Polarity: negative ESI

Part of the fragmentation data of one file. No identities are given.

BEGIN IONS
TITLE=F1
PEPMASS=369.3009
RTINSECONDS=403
369.3011 100
END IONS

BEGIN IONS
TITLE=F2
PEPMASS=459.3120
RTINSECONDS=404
459.3086 100
415.3278 14
END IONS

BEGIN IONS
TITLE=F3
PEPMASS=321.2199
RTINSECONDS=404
321.2198 100
END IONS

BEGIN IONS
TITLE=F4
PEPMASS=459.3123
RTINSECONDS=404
459.3122 100
END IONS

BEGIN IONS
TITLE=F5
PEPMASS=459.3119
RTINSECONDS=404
459.3215 100
END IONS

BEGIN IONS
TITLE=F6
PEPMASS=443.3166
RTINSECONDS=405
443.3164 100
END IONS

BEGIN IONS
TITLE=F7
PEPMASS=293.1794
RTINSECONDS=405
293.1797 100
96.9602 22
END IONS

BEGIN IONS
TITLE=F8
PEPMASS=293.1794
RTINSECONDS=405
293.1797 100
96.9602 14
END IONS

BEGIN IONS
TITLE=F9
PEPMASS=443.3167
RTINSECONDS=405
443.3225 100
END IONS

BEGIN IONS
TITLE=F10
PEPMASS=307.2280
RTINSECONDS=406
307.2280 100
END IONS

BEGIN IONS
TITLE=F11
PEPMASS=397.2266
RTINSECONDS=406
397.2263 100
END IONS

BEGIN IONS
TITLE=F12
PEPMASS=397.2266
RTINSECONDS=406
397.2273 100
96.9601 15
END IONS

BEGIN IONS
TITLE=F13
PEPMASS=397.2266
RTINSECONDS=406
397.2276 100
96.9602 15
END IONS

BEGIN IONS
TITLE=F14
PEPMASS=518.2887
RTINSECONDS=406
518.2885 100
END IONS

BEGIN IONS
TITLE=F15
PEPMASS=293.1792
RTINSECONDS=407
293.1791 100
END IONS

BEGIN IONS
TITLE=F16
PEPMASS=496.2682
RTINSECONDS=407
496.2682 100
END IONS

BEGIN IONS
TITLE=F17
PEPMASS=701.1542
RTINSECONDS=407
701.1544 100
END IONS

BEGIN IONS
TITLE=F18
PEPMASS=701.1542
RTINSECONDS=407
701.1553 100
701.4495 36
END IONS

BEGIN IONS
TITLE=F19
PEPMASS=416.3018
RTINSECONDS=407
416.3016 100
END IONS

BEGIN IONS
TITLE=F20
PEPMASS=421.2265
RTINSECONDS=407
421.2269 100
80.9651 77
152.9960 5
END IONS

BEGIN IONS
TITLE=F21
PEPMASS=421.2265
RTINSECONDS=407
421.2268 100
80.9651 83
152.9958 4
END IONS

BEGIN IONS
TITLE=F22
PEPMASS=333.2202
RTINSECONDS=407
333.2082 100
END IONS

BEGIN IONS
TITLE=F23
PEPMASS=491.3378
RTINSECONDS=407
445.3325 100
152.9957 83
END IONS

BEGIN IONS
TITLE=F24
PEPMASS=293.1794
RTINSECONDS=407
96.9601 100
293.1797 64
END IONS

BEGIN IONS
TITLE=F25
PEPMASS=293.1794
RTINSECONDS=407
96.9602 100
293.1796 78
END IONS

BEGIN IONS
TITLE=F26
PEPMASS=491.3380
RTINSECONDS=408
152.9959 100
78.9589 71
79.9572 40
433.2364 25
END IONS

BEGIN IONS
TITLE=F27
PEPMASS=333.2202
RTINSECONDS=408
333.2202 100
END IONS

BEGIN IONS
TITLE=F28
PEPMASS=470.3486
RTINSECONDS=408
470.3486 100
END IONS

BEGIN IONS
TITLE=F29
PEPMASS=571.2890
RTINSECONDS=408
571.2891 100
END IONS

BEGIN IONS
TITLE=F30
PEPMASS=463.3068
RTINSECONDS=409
463.3069 100
59.0135 12
END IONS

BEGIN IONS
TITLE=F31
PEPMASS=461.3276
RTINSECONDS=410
461.3274 100
END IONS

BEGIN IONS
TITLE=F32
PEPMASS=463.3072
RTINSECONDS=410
463.3071 100
459.3124 44
END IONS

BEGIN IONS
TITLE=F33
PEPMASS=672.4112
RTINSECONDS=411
672.4113 100
END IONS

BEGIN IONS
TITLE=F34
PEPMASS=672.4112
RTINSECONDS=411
672.4123 100
341.2194 76
636.4346 62
511.3860 20
323.2091 17
END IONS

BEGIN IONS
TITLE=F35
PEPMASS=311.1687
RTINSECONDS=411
311.1687 100
END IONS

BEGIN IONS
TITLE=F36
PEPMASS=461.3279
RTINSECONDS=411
461.3311 100
59.0135 12
END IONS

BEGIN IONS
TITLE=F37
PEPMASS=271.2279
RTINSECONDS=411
271.2279 100
END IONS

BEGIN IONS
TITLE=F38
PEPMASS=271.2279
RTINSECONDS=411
271.2281 100
59.0135 71
END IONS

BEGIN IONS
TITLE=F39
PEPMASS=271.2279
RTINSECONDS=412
271.2281 100
59.0135 80
END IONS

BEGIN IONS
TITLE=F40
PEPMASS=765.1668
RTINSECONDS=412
765.1669 100
END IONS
